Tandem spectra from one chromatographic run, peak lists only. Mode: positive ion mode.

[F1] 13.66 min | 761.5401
> 761.5444 (100%)
> 758.5670 (35%)
> 715.5035 (33%)
> 759.5769 (30%)
> 757.5743 (30%)
> 414.4125 (17%)
> 716.5007 (17%)
> 450.2077 (13%)
> 515.3754 (13%)
> 290.1366 (10%)
> 431.2499 (10%)
> 719.5588 (9%)
> 431.1907 (9%)
> 717.5093 (9%)

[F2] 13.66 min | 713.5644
> 713.5707 (100%)
> 627.4661 (11%)
> 709.5826 (11%)
> 711.5452 (9%)
> 307.2733 (8%)
> 710.5657 (8%)
> 460.3615 (8%)
> 711.5981 (7%)
> 283.2609 (6%)
> 628.4840 (5%)

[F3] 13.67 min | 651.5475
> 651.5518 (100%)
> 649.5350 (11%)
> 649.4528 (6%)
> 648.4296 (5%)
> 513.4031 (4%)
> 594.5071 (4%)
> 281.1955 (3%)
> 478.4374 (3%)
> 191.1052 (3%)
> 393.1190 (3%)
> 382.2308 (2%)

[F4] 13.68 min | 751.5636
> 751.5698 (100%)
> 749.5634 (17%)
> 710.3801 (8%)
> 711.3838 (7%)
> 748.5792 (6%)
> 709.3793 (6%)
> 469.3126 (4%)
> 747.5702 (4%)
> 470.3089 (3%)
> 747.5273 (3%)
> 456.3781 (3%)
> 747.4424 (3%)
> 122.0965 (3%)
> 186.1406 (3%)

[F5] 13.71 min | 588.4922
> 588.4957 (100%)
> 586.4973 (11%)
> 586.3298 (10%)
> 209.1312 (8%)
> 462.6708 (8%)
> 585.8148 (6%)
> 585.3693 (6%)
> 154.0460 (6%)
> 157.1021 (5%)
> 521.4742 (5%)

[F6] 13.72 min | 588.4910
> 588.4980 (100%)
> 154.0497 (6%)
> 585.4487 (6%)
> 586.4447 (5%)
> 194.0992 (5%)
> 271.1659 (5%)
> 181.1100 (5%)
> 586.5967 (4%)
> 165.0928 (4%)
> 585.4927 (3%)
> 521.4822 (3%)

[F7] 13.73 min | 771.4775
> 771.4849 (100%)
> 515.2420 (48%)
> 533.2573 (19%)
> 769.5798 (15%)
> 516.2469 (10%)
> 517.2482 (10%)
> 534.2599 (10%)
> 279.0901 (9%)
> 207.1029 (7%)
> 233.0820 (6%)
> 317.2448 (5%)
> 595.4188 (5%)
> 694.5226 (4%)
> 192.0735 (4%)

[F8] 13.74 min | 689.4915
> 689.4968 (100%)
> 577.3700 (45%)
> 465.2432 (22%)
> 579.3828 (15%)
> 578.3738 (12%)
> 321.1658 (6%)
> 466.2498 (6%)
> 468.2651 (6%)
> 687.5823 (5%)
> 687.4675 (4%)
> 467.2648 (4%)
> 241.0707 (4%)
> 353.1213 (3%)
> 686.5747 (3%)

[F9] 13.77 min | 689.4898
> 689.4958 (100%)
> 577.3714 (38%)
> 465.2461 (20%)
> 350.2658 (14%)
> 578.3757 (13%)
> 687.4678 (6%)
> 579.3817 (5%)
> 687.6821 (5%)
> 521.3237 (5%)
> 687.5574 (5%)
> 686.5649 (4%)
> 467.2488 (4%)
> 580.3875 (4%)
> 685.3787 (4%)

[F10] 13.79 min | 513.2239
> 513.2285 (100%)
> 484.1889 (15%)
> 498.1948 (10%)
> 511.4425 (7%)
> 485.1865 (6%)
> 292.0164 (5%)
> 511.3568 (5%)
> 483.1924 (3%)
> 499.2148 (3%)

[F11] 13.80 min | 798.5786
> 798.5847 (100%)
> 795.5853 (26%)
> 574.3259 (17%)
> 686.4539 (15%)
> 239.0988 (14%)
> 796.5927 (14%)
> 687.4634 (13%)
> 794.5975 (10%)
> 516.2477 (9%)
> 557.3265 (8%)
> 796.4728 (8%)
> 295.2130 (7%)
> 597.0264 (7%)
> 794.4894 (6%)

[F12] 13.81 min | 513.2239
> 513.2266 (100%)
> 484.1863 (12%)
> 498.2025 (8%)
> 485.1901 (4%)
> 499.2089 (4%)
> 483.1798 (2%)
> 510.2499 (1%)
> 457.2362 (1%)
> 470.1690 (1%)
> 486.2017 (1%)
> 146.1189 (1%)
> 425.1368 (1%)
> 500.2142 (1%)
> 225.1794 (1%)

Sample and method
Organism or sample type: Cyanobacteria
Mass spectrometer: maXis
Study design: A crude extract library of field-collected marine cyanobacteria from Panama and the Red Sea, profiled by LC-MS/MS for natural product discovery. Each run is a different field collection, with no designed comparison between groups.
Preparation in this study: Crude extracts of field-collected cyanobacteria analysed by LC-MS/MS on a Bruker maXis instrument.
Material: field-collected marine cyanobacteria crude extract
Method: maXis LC-MS/MS
Project: Marine Cyanobacteria of Panamanian and Red Sea Origin
Accession: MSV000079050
